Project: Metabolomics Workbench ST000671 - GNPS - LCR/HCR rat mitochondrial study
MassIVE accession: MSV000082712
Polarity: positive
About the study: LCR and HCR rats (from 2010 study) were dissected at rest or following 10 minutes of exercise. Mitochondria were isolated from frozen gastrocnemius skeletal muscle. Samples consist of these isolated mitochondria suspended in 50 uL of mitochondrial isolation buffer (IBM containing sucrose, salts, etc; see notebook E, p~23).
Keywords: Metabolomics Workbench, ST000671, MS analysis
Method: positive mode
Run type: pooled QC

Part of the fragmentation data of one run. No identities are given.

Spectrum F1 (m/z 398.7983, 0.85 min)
57.0702[244],89.0586[203],133.0818[497],135.0789[1000]

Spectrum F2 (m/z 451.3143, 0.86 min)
57.0725[160],89.0605[147],121.0648[176],133.0856[190],147.0810[59],165.0912[122],177.1119[106],221.1386[69],233.1900[140],277.2162[165],386.7393[411],442.8013[834],443.3012[62],451.3142[1000]

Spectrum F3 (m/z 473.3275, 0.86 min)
57.0725[96],89.0612[106],121.0645[123],133.0862[161],147.0805[48],165.0914[97],177.1121[112],221.1380[51],233.1897[126],277.2162[160],408.7513[353],464.8136[760],465.3122[47],473.3258[1000]

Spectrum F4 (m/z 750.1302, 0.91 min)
59.0673[497],733.5007[1000]

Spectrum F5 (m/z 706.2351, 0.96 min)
277.2141[1000],685.3937[944]

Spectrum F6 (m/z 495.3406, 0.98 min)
57.0726[55],89.0607[78],121.0657[114],133.0857[118],147.0794[42],165.0897[51],177.1117[95],233.1896[104],277.2159[121],321.2436[50],430.7668[243],486.8275[604],487.3281[47],495.3408[1000]

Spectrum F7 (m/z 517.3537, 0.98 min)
57.0728[44],89.0615[64],121.0643[72],133.0856[111],165.0905[38],177.1128[63],209.1169[35],233.1897[75],277.2150[114],353.2206[43],452.7756[183],508.8390[352],509.3359[34],517.3528[1000]

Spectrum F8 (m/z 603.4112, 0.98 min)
89.0617[36],121.0667[29],133.0873[81],147.0791[32],177.1097[59],191.1063[26],209.1198[36],233.1917[102],277.2157[117],321.2416[74],491.2881[92],585.3884[29],586.2288[29],603.4084[1000]

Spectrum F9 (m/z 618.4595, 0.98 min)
59.0628[125],59.0683[125],133.0622[125],133.0842[63],177.1131[217],187.1030[149],277.2211[271],601.2092[266],601.3840[133],603.4152[1000]

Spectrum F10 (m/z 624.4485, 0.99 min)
133.0892[20],134.0927[14],135.0889[13],233.2021[14],234.1948[28],235.1968[17],266.1682[10],277.2194[12],278.2251[15],279.2225[24],280.2214[12],281.2300[12],607.4217[257],624.4465[1000]

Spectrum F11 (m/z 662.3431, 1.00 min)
59.0618[50],277.2124[109],645.3989[500],647.4335[1000]

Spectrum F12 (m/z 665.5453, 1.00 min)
89.0612[89],133.0863[204],134.0896[49],165.0909[53],177.1125[131],233.1902[128],234.1936[106],277.2165[233],278.2203[248],322.2462[82],535.3101[52],536.3143[149],604.4143[54],648.4382[1000]

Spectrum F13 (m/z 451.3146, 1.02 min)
57.0723[130],89.0604[154],121.0639[196],133.0858[196],147.0816[56],165.0898[117],177.1138[124],221.1356[54],233.1889[113],277.2158[149],378.2253[83],386.7389[353],442.8005[761],451.3149[1000]

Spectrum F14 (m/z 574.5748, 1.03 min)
59.0639[148],133.0862[133],177.1073[51],321.2491[69],379.2451[75],447.2518[163],529.3311[266],557.3685[1000],559.3621[182]

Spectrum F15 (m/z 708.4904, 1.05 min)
89.0610[65],133.0859[177],147.0802[38],165.0905[46],175.0961[42],177.1118[128],221.1380[45],233.1897[157],277.2157[312],321.2421[98],579.3356[120],647.4344[41],691.4593[754],708.4850[1000]

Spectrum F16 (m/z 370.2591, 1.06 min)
57.0731[110],103.0431[24],119.0489[38],121.0657[173],165.0896[60],165.0990[22],223.0983[999],241.1078[197],335.2209[1000],370.2563[532]

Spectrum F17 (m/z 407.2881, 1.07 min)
57.0726[178],89.0591[86],121.0634[150],133.0851[179],147.0798[67],165.0911[121],177.1166[113],221.1392[64],233.1882[109],259.2095[64],277.2154[216],342.7150[188],398.7751[645],407.2854[1000]

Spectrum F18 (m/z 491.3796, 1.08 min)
121.0638[51],122.0697[45],123.0743[37],133.0914[45],148.0833[48],165.0916[48],236.1924[45],278.2184[70],279.2179[63],280.2241[93],323.2555[68],361.2154[253],362.2160[126],474.3408[1000]

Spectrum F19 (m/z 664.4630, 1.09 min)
89.0604[92],121.0645[58],133.0856[237],147.0797[53],165.0905[76],177.1120[173],221.1379[56],233.1894[223],277.2154[438],321.2420[132],535.3099[203],603.4088[60],647.4332[869],664.4587[1000]

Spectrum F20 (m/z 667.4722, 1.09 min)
89.0589[9],133.0851[22],134.0897[11],177.1098[12],233.1880[10],234.1935[13],277.2162[23],278.2188[24],279.2208[18],537.3121[10],538.3191[14],649.4433[33],650.4433[222],667.4698[1000]

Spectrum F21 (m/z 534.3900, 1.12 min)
89.0606[28],121.0654[26],133.0853[41],165.0894[24],233.1910[26],234.1929[31],277.2162[35],278.2198[47],279.2219[50],404.2361[69],405.2387[137],516.3647[28],517.3640[577],534.3904[1000]

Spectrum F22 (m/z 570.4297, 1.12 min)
100.1119[158],509.2696[37],510.2827[157],510.3116[37],570.4340[1000]

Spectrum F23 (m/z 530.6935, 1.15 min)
59.0605[42],59.0663[211],73.0263[141],135.0812[32],165.0910[123],277.2158[183],297.1719[142],321.2447[147],401.1823[55],403.2339[220],515.3548[1000],516.3688[125]

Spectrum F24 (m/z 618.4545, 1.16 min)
59.0641[353],73.0298[229],87.0460[349],165.0900[291],175.0604[327],205.1042[213],233.1897[507],277.2163[1000],321.2408[469],515.3629[144],573.3695[592],573.3870[152],601.3830[502],603.3981[434]

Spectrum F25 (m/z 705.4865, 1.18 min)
59.0639[19],184.0708[28],642.3565[151],642.3762[40],645.3312[32],645.3466[6],705.4860[1000]

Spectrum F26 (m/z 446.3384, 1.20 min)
121.0639[64],122.0670[37],133.0855[46],134.0883[34],165.0898[39],166.0943[42],278.2169[29],279.2237[44],315.1780[61],316.1836[314],317.1853[415],428.3120[39],429.3120[1000],446.3386[891]

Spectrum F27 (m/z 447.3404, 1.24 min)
121.0638[68],122.0675[41],123.0710[36],165.0884[45],166.0948[45],167.0959[35],278.2106[47],279.2139[35],316.1822[122],317.1844[331],318.1874[347],429.3012[46],430.3149[898],447.3402[1000]

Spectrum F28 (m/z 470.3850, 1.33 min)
88.1128[350],165.0915[28],350.1729[20],470.3840[1000]

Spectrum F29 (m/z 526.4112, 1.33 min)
55.0563[8],83.0867[7],100.1128[96],131.0849[5],159.1078[6],385.2743[146],427.3135[19],466.2716[15],526.4102[1000]

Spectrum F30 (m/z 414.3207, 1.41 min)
121.0647[141],133.0896[78],165.0874[130],209.1155[49],247.2044[99],267.1172[117],271.1534[683],277.2169[70],285.1680[178],341.2357[93],379.2546[121],397.2922[1000],397.3410[67],414.3223[725]

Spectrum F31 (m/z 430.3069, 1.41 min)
73.0303[26],122.0664[30],166.0906[42],177.1080[41],271.1562[77],272.1595[136],273.1602[231],277.2380[38],300.1487[37],301.1513[105],385.2867[74],421.2881[51],421.7802[57],430.3084[1000]

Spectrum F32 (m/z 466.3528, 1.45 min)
55.0563[13],83.0882[43],100.1124[269],133.0864[7],466.3527[1000]

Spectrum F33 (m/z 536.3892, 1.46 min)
89.0611[48],133.0841[94],221.1360[72],395.2877[225],415.0345[26],436.7729[316],436.8196[53],519.3522[29],536.3905[1000]

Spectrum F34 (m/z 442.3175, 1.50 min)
87.0481[72],227.1252[136],277.2209[29],313.1720[91],407.2580[52],407.2794[69],425.2851[106],442.3156[1000]

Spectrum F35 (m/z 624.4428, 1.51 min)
71.0897[13],89.0629[46],133.0832[44],177.1167[27],184.0729[122],199.1222[22],265.1608[17],483.3244[124],524.8062[24],524.8341[70],606.4241[19],606.4460[25],607.4180[177],624.4399[1000]

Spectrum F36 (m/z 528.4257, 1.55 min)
88.1125[188],100.1165[8],102.1250[55],161.0966[11],273.2113[14],317.2422[22],361.2803[64],387.2926[330],511.3685[195],528.4185[1000]

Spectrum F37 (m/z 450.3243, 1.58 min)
133.0814[109],177.1065[189],221.1399[47],441.8106[332],450.3208[1000]

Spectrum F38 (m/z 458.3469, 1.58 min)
121.0653[43],133.0865[29],165.0921[41],209.1178[49],247.2063[19],277.2156[34],291.2284[25],315.1805[186],329.1950[49],363.2580[74],371.2412[28],385.2602[145],441.3206[349],458.3447[1000]

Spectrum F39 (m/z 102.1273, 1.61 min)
60.0484[467],60.0846[281],102.1302[1000]

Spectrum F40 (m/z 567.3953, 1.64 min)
57.0766[16],89.0700[12],135.0787[19],165.0898[16],177.1120[30],184.0787[17],255.1636[13],289.2499[14],397.2385[8],474.7917[59],502.8209[72],558.8634[44],558.8913[49],567.3898[1000]

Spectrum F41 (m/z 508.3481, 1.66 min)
221.1418[146],333.2883[89],499.8268[128],499.8475[37],508.3443[1000]

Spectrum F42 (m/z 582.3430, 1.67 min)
100.1143[63],133.0968[42],184.0724[285],341.2993[234],441.3215[1000]

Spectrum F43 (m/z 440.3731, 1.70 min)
88.1124[283],124.9984[11],423.3060[82],440.3741[1000]

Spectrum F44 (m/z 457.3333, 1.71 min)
133.0898[62],364.7292[155],448.8303[229],457.3346[1000]

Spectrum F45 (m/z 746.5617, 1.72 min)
89.0600[12],133.0859[35],177.1131[20],184.0718[21],185.0765[5],221.1386[13],265.1618[11],503.3025[7],547.3297[142],728.4166[11],729.5250[13],729.5578[15],746.5599[1000]

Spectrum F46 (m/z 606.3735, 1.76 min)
125.0012[14],184.0740[258],221.1475[10],305.2553[22],306.2499[11],589.4003[62],589.4150[23],589.4382[8],606.3776[1000]

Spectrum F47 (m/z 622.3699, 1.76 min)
89.0612[23],125.0033[21],133.0902[21],134.0910[35],177.1173[26],184.0738[394],277.2102[35],278.2157[31],493.2727[41],586.3291[26],604.4023[116],605.4153[256],605.4392[26],622.3785[1000]

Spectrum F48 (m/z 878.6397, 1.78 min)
177.1120[18],184.0718[61],485.2992[21],679.3779[19],679.4050[29],679.4385[15],816.5593[22],843.6125[11],860.4620[42],860.5164[94],860.5566[43],861.4667[60],861.6255[17],878.6389[1000]

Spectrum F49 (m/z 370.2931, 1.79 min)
57.0736[102],59.0518[156],87.0459[127],135.0770[552],163.0684[130],163.0799[390],165.0927[523],177.0984[180],181.0867[274],205.1258[388],223.1348[506],241.1462[1000],275.1946[169],352.2996[509]

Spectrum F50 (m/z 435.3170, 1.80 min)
57.0762[105],89.0586[59],135.0866[59],177.1103[75],370.7440[24],426.7917[117],426.8198[104],435.3219[1000]

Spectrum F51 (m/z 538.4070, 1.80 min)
83.0875[14],100.1143[164],282.2841[58],288.0710[52],397.2928[202],478.1822[17],478.2007[17],538.4116[1000]

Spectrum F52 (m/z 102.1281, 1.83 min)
60.0472[406],60.0827[96],60.0887[36],102.1299[1000]

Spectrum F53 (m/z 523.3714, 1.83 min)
57.0735[49],89.0609[31],91.0545[33],121.0641[63],133.0842[63],165.0915[38],177.1132[34],221.1423[71],430.7666[120],458.7988[134],486.8282[148],503.3027[41],514.8536[116],523.3708[1000]

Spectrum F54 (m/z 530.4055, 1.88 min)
89.0610[30],121.0643[32],133.0867[44],165.0904[34],177.1111[21],207.1393[23],209.1181[17],275.2350[32],319.2610[65],359.2038[153],401.2510[166],457.3164[19],513.3762[558],530.4038[1000]

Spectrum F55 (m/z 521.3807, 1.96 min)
89.0576[117],406.2556[1000],414.7531[740],414.7742[505],503.3048[278]

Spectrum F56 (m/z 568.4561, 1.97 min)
100.1119[40],104.1077[23],184.0720[186],323.1700[13],327.2833[13],492.3423[75],510.3570[1000],568.4556[372]

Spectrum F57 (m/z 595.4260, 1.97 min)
89.0629[86],131.0716[83],133.0832[116],177.1182[194],184.0752[1000],185.0727[124],371.2294[70],520.2992[333],564.3621[217],586.9149[375],586.9372[177],595.4261[969]

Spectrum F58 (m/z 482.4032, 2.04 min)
89.0596[45],100.1131[38],133.0838[55],133.0946[10],177.1107[77],195.1197[13],221.1419[29],223.0767[18],239.1495[40],283.0432[15],283.1756[533],465.1316[33],465.3801[191],482.4022[1000]

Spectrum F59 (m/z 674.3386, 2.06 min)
59.0665[215],184.0686[380],213.1484[681],315.1948[165],460.2861[1000],547.3314[872],614.3403[693],657.4461[717]

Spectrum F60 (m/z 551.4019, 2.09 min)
89.0581[184],133.0841[100],133.0884[50],177.1156[230],191.1019[90],371.2285[167],387.1290[85],415.2512[198],459.2653[185],503.3147[194],520.3207[148],534.3733[150],542.8905[1000]

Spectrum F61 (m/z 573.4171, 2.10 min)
87.0463[24],89.0622[102],133.0843[130],177.1125[38],221.1215[19],235.1342[20],327.2036[46],371.2321[74],415.2539[91],453.1822[95],503.2839[71],520.3344[58],564.9018[202],573.4190[1000]

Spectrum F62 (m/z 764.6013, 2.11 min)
89.0606[56],133.0858[167],177.1124[138],221.1476[103],259.2061[49],265.1678[64],277.2169[75],289.2529[52],333.2794[211],579.3380[112],635.3995[389],691.4614[475],747.5255[1000],762.1061[47]

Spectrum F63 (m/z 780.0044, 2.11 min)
103.0397[29],133.0841[397],177.1057[38],184.0749[194],348.3067[107],706.4449[152],762.4756[158],762.5406[1000],780.0029[120]

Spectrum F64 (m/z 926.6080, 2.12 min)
175.0969[8],177.1048[8],184.0729[7],221.1380[8],374.7483[7],396.7480[7],441.2621[8],670.4189[6],866.6160[7],867.4099[14],908.5489[32],926.6000[1000]

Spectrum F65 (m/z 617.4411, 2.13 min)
89.0603[49],133.0876[61],177.1128[69],259.2071[37],327.2036[30],388.2611[26],503.3088[74],529.3373[57],547.3348[62],558.2940[23],591.3539[36],608.3901[49],608.9265[231],617.4420[1000]

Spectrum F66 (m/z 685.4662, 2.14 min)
191.1013[12],213.0856[19],221.1319[21],239.1067[37],239.1484[13],265.1283[14],309.1504[15],491.2841[13],502.3356[13],620.8887[21],668.3403[22],668.4346[33],676.9555[225],685.4616[1000]

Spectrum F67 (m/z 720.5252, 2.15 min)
89.0614[15],133.0862[40],165.0912[12],177.1131[36],221.1468[28],265.1713[14],277.2168[23],289.2532[13],333.2784[49],535.3101[40],591.3718[116],647.4351[129],703.4971[222],720.5220[1000]

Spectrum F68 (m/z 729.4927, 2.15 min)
89.0614[18],133.0868[37],171.0853[15],175.0959[26],177.1113[28],277.2170[22],315.1850[14],433.2841[22],477.3103[40],488.3634[29],647.4489[20],708.4731[14],720.9949[21],729.4903[1000]

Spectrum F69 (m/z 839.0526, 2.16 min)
89.0613[17],131.0725[14],133.0901[21],135.0820[16],175.0993[47],191.0935[12],233.1932[27],235.1351[32],259.2220[19],265.1536[15],277.2118[53],304.2378[21],679.3997[16],839.0550[1000]

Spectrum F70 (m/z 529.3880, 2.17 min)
57.0718[23],57.0772[46],89.0615[29],133.0845[35],177.1114[244],469.1642[265],520.8743[419],529.3859[1000]

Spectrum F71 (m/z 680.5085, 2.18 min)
184.0705[56],277.2198[42],503.3499[33],503.3764[204],550.3507[39],550.3716[29],551.3546[87],606.4372[36],607.4294[82],644.3799[51],644.4010[78],662.3795[182],663.4809[116],680.5107[1000]

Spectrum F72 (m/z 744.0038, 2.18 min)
165.0919[90],175.0944[139],744.0051[1000]

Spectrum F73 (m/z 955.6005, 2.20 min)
133.0833[58],177.1094[12],184.0732[17],347.2885[23],826.5250[54],938.6384[315],955.6013[1000]

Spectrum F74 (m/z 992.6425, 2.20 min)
133.0862[5],148.0734[5],184.0727[15],938.4576[55],974.5558[28],992.6483[1000]

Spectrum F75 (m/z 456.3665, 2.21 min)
57.0687[23],85.1049[58],121.0646[78],133.0858[49],165.0888[159],177.1055[40],271.1557[736],289.2555[70],295.1933[110],327.2152[260],355.2212[33],383.2801[122],439.3429[829],456.3692[1000]

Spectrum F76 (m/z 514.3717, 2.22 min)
103.0393[76],121.0664[33],165.0898[63],177.1278[28],221.1525[107],303.2291[30],311.1606[64],329.1600[145],367.2172[59],385.2277[108],423.2774[86],454.1961[45],479.3434[191],514.3732[1000]

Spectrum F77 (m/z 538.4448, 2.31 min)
83.0844[12],100.1125[176],538.4462[1000]

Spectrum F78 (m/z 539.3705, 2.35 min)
100.1122[1000],101.1154[95],133.0853[109],148.0820[173]

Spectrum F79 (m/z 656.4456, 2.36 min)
87.0443[37],89.0615[24],133.0878[71],149.0876[25],165.0900[46],269.1899[38],303.2324[63],471.3343[22],482.3261[34],560.2581[109],576.4019[25],597.3127[25],620.4377[38],656.4447[1000]

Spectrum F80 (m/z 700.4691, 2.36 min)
133.0855[254],133.0959[254],177.1163[391],184.0668[100],184.0740[448],277.2152[122],303.2422[128],515.3552[1000],559.3798[347],683.3989[576]

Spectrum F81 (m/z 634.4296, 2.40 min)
131.0675[22],133.0869[11],177.1125[43],184.0736[60],233.1860[69],375.2628[28],489.3182[21],493.3409[42],493.3660[63],561.3848[23],617.3859[95],617.4370[35],617.4623[35],634.4268[1000]

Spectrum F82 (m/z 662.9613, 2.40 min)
133.0827[882],211.1234[370],221.1407[473],227.1396[384],238.1613[393],283.1775[857],321.2462[456],413.2909[388],448.2733[607],503.3261[1000],504.3716[572],521.4000[436],609.4037[943],654.4237[733]

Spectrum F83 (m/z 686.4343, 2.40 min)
87.0454[19],89.0619[37],121.0666[19],133.0857[43],175.0950[40],176.0997[18],177.1163[18],184.0730[195],233.1864[41],432.2841[21],521.3445[31],664.4567[26],684.2391[18],686.4393[1000]

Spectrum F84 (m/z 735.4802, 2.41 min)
89.0621[88],133.0857[179],177.1095[119],266.1767[56],347.2906[152],348.2921[115],536.3077[79],605.3961[100],606.3936[516],648.4387[198],717.5121[159],718.5186[1000],726.9625[58],735.4811[624]

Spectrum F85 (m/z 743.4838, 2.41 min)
73.0317[12],725.4572[50],743.4742[1000]

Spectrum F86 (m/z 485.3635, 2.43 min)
147.0770[227],271.1622[103],373.2526[181],468.3563[405],476.8355[544],485.3597[1000]

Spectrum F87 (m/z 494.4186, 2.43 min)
83.0854[29],100.1135[231],494.4200[1000]

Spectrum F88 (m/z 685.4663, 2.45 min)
175.0933[24],277.2126[52],277.2196[45],300.2034[25],371.2230[28],444.3325[54],444.3459[23],471.3361[24],532.3861[25],603.3824[36],625.3762[36],647.4189[65],664.4535[28],685.4645[1000]

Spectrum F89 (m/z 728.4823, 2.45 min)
131.0754[13],133.0875[36],177.1094[12],184.0755[15],259.2020[20],277.2152[13],374.7473[21],429.2478[13],471.3152[40],497.3405[14],711.4713[16],719.9532[12],719.9753[49],728.4851[1000]

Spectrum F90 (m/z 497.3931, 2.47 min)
59.0630[76],89.0603[23],133.0813[7],134.0879[7],283.1763[142],284.1743[87],284.1937[31],480.3972[180],497.3967[1000]

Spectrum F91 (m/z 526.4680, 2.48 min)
88.0780[66],88.1136[1000],89.0635[30]
